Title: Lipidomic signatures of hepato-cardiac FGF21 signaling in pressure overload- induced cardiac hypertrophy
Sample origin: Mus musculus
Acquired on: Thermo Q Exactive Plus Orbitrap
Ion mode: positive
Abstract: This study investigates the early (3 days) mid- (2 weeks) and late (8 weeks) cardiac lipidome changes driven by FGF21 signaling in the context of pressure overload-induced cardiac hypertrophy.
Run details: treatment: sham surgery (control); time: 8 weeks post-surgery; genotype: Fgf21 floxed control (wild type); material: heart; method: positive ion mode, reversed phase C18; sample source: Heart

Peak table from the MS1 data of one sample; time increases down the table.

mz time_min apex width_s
290.1864 18.97 1.1e6 290
253.2274 18.97 1.1e6 315
303.2180 19.00 2.4e6 15
302.2227 19.00 2.4e6 12
289.2023 19.00 2.4e6 14
235.1556 19.00 2.4e6 17
254.1863 19.00 2.3e6 241
318.2653 19.00 2.3e6 79
268.2382 19.00 2.3e6 17
278.1864 19.00 2.2e6 104
293.2449 19.00 2.2e6 17
305.2699 19.00 2.1e6 10
171.1858 19.00 2.1e6 12
214.1915 19.00 2.1e6 16
304.2383 19.00 2.1e6 14
212.2122 19.00 2.0e6 10
276.2434 19.00 2.0e6 12
270.1965 19.00 2.0e6 8
295.2492 19.00 1.9e6 17
219.1606 19.00 1.9e6 337
254.1499 19.00 1.9e6 19
298.2277 19.00 1.9e6 7
236.2122 19.00 1.9e6 14
316.2384 19.00 1.9e6 10
361.3075 19.00 1.8e6 7
232.1446 19.00 1.8e6 15
319.2493 19.00 1.8e6 19
285.1921 19.00 1.8e6 14
265.1660 19.00 1.7e6 24
318.2289 19.00 1.7e6 10
216.1498 19.00 1.6e6 21
303.2543 19.00 1.6e6 170
243.1493 19.00 1.6e6 7
250.1551 19.00 1.5e6 32
150.0916 19.00 1.5e6 270
320.2446 19.00 1.5e6 60
273.1962 19.00 1.5e6 8
279.2542 19.00 1.5e6 14
198.1240 19.00 1.4e6 12
321.2285 19.00 1.4e6 12
170.1290 19.00 1.4e6 15
236.1397 19.00 1.3e6 63
285.2073 19.00 1.3e6 10
180.1134 19.00 1.3e6 46
280.1656 19.00 1.3e6 106
254.1974 19.00 1.2e6 12
307.2129 19.00 1.2e6 123
224.1838 19.00 1.2e6 15
305.1972 19.00 1.1e6 24
221.2015 19.03 2.4e6 14
255.1815 19.03 2.4e6 21
209.1762 19.03 2.3e6 14
252.1818 19.03 2.2e6 21
308.2445 19.03 2.2e6 223
193.1450 19.03 2.1e6 17
281.1972 19.03 2.1e6 266
269.1971 19.03 2.0e6 19
223.1553 19.03 1.9e6 19
295.2128 19.03 1.9e6 28
283.2128 19.03 1.8e6 33
346.2602 19.03 1.7e6 12
210.1684 19.03 1.7e6 366
224.1869 19.03 1.7e6 14
304.2132 19.03 1.7e6 14
282.2175 19.03 1.7e6 17
297.2286 19.03 1.6e6 21
279.1816 19.03 1.6e6 44
268.2131 19.03 1.5e6 12
197.1400 19.03 1.4e6 16
157.0974 19.03 1.3e6 19
207.1130 19.03 1.3e6 134
187.1079 19.03 1.3e6 23
299.2229 19.03 1.3e6 7
220.1891 19.03 1.2e6 368
256.1657 19.03 1.2e6 65
171.1130 19.03 9.8e5 30
231.1605 19.06 1.1e6 12
183.1688 19.39 3.9e5 26
209.1399 19.42 4.0e5 13
170.1371 19.70 3.4e5 19
160.0970 19.76 3.8e5 11
213.1963 19.80 3.4e5 13
285.3345 19.80 3.2e5 8
